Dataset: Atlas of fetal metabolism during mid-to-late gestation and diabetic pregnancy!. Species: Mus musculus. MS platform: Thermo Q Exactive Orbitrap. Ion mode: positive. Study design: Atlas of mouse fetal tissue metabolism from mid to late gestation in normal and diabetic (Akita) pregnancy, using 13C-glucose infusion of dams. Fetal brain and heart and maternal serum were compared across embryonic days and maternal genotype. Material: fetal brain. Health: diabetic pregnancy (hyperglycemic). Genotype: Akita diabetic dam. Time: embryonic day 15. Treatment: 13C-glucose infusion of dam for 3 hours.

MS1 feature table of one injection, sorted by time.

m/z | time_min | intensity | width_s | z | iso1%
146.1169 | 0.35 | 4.1e3 | 38 | - | -
382.0383 | 0.41 | 3.9e3 | 27 | - | -
212.1256 | 0.46 | 5.8e4 | 24 | - | -
212.1339 | 0.46 | 1.3e4 | 58 | - | -
183.1372 | 0.46 | 5.4e3 | 34 | - | -
327.0763 | 0.46 | 5.2e3 | 58 | - | -
212.1193 | 0.52 | 6.1e3 | 38 | - | -
262.1224 | 0.52 | 6.1e3 | 51 | - | -
309.1791 | 0.58 | 4.4e3 | 14 | - | -
140.0700 | 0.58 | 4.4e3 | 44 | - | -
148.0339 | 0.58 | 4.1e3 | 27 | - | -
106.9715 | 0.58 | 3.9e3 | 41 | - | -
229.1789 | 0.58 | 3.8e3 | 24 | - | -
211.1432 | 0.63 | 4.6e3 | 31 | - | -
173.1279 | 0.63 | 4.6e3 | 24 | - | -
213.1319 | 0.69 | 4.4e3 | 17 | - | -
170.0805 | 0.69 | 4.1e3 | 27 | - | -
344.0327 | 0.69 | 4.1e3 | 30 | - | -
241.0846 | 0.74 | 6.2e3 | 61 | - | -
319.1650 | 0.74 | 5.0e3 | 44 | - | -
117.1384 | 0.74 | 4.5e3 | 31 | - | -
141.1016 | 0.74 | 4.4e3 | 38 | - | -
396.9139 | 0.81 | 5.3e3 | 65 | - | -
135.0799 | 0.81 | 4.6e3 | 44 | - | -
385.1448 | 0.81 | 4.2e3 | 24 | - | -
215.1380 | 0.81 | 4.0e3 | 34 | - | -
212.1257 | 0.86 | 6.2e4 | 20 | - | -
154.9896 | 0.86 | 3.1e4 | 21 | - | -
171.1848 | 0.86 | 1.1e4 | 61 | - | -
255.0679 | 0.86 | 4.3e3 | 31 | - | -
460.0325 | 0.86 | 4.1e3 | 37 | - | -
138.0544 | 0.86 | 3.6e3 | 20 | - | -
212.0534 | 0.91 | 1.5e4 | 64 | - | -
184.1326 | 0.91 | 5.4e3 | 34 | - | -
433.0398 | 0.91 | 4.7e3 | 47 | - | -
223.1680 | 0.91 | 4.6e3 | 20 | - | -
181.1215 | 0.91 | 4.4e3 | 31 | - | -
382.0386 | 0.91 | 4.2e3 | 24 | - | -
262.9421 | 0.91 | 4.1e3 | 27 | - | -
422.1822 | 0.98 | 5.2e3 | 17 | - | -
104.0742 | 0.98 | 5.0e3 | 38 | - | -
380.3350 | 0.98 | 4.2e3 | 54 | - | -
212.0579 | 1.03 | 5.2e4 | 24 | - | -
421.1710 | 1.03 | 4.3e3 | 27 | - | -
243.1367 | 1.08 | 1.1e4 | 71 | - | -
253.1462 | 1.08 | 4.4e3 | 65 | - | -
166.0492 | 1.14 | 4.5e3 | 54 | - | -
216.1949 | 1.14 | 4.3e3 | 48 | - | -
162.1118 | 1.19 | 6.2e3 | 41 | - | -
210.0713 | 1.19 | 5.2e3 | 55 | - | -
315.1567 | 1.26 | 1.7e5 | 68 | - | -
212.1247 | 1.26 | 4.6e4 | 10 | - | -
212.1753 | 1.31 | 6.2e4 | 30 | - | -
382.1986 | 1.31 | 5.1e4 | 51 | - | -
657.4000 | 1.36 | 2.4e5 | 15 | - | -
509.2770 | 1.36 | 2.0e5 | 21 | - | -
876.5563 | 1.41 | 2.2e5 | 15 | - | -
400.2425 | 1.41 | 2.0e5 | 44 | - | -
834.5267 | 1.41 | 2.0e5 | 15 | - | -
808.5101 | 1.41 | 2.0e5 | 15 | - | -
878.5658 | 1.41 | 1.8e5 | 12 | - | -
810.5244 | 1.41 | 1.7e5 | 12 | - | -
419.3136 | 1.46 | 2.4e5 | 73 | - | -
72.7027 | 1.46 | 2.4e5 | 12 | - | -
89.9531 | 1.46 | 2.1e5 | 21 | - | -
860.6099 | 1.46 | 1.9e5 | 21 | - | -
87.1750 | 1.46 | 1.8e5 | 23 | - | -
752.5534 | 1.46 | 1.6e5 | 24 | - | -
90.1771 | 1.46 | 1.2e5 | 15 | - | -
92.7323 | 1.46 | 1.1e5 | 18 | - | -
85.3955 | 1.51 | 2.3e5 | 15 | - | -
304.2467 | 1.51 | 2.3e5 | 23 | - | -
86.7271 | 1.51 | 2.3e5 | 21 | - | -
89.7292 | 1.51 | 2.1e5 | 21 | - | -
84.7313 | 1.51 | 2.1e5 | 29 | - | -
256.8494 | 1.51 | 2.0e5 | 18 | - | -
557.5016 | 1.51 | 1.9e5 | 24 | - | -
732.7747 | 1.51 | 1.9e5 | 12 | - | -
391.2825 | 1.51 | 1.8e5 | 29 | - | -
716.5187 | 1.51 | 1.8e5 | 18 | - | -
732.3449 | 1.51 | 1.8e5 | 23 | - | -
858.5962 | 1.51 | 1.7e5 | 24 | - | -
84.0605 | 1.51 | 1.7e5 | 18 | - | -
87.5104 | 1.51 | 1.5e5 | 23 | - | -
570.4551 | 1.51 | 1.5e5 | 24 | - | -
92.5083 | 1.51 | 1.3e5 | 18 | - | -
862.6266 | 1.51 | 1.3e5 | 15 | - | -
863.6324 | 1.51 | 1.2e5 | 21 | - | -
396.3089 | 1.51 | 1.1e5 | 38 | - | -
496.4188 | 1.56 | 2.3e5 | 23 | - | -
400.3039 | 1.56 | 2.3e5 | 23 | - | -
299.2568 | 1.56 | 2.0e5 | 21 | - | -
78.6148 | 1.56 | 2.0e5 | 21 | - | -
390.3194 | 1.56 | 1.9e5 | 23 | - | -
320.3146 | 1.56 | 1.8e5 | 17 | - | -
364.3404 | 1.56 | 1.8e5 | 23 | - | -
341.3145 | 1.56 | 1.7e5 | 29 | - | -
424.3613 | 1.56 | 1.7e5 | 23 | - | -
300.6990 | 1.56 | 1.6e5 | 15 | - | -
294.2053 | 1.56 | 1.4e5 | 26 | - | -
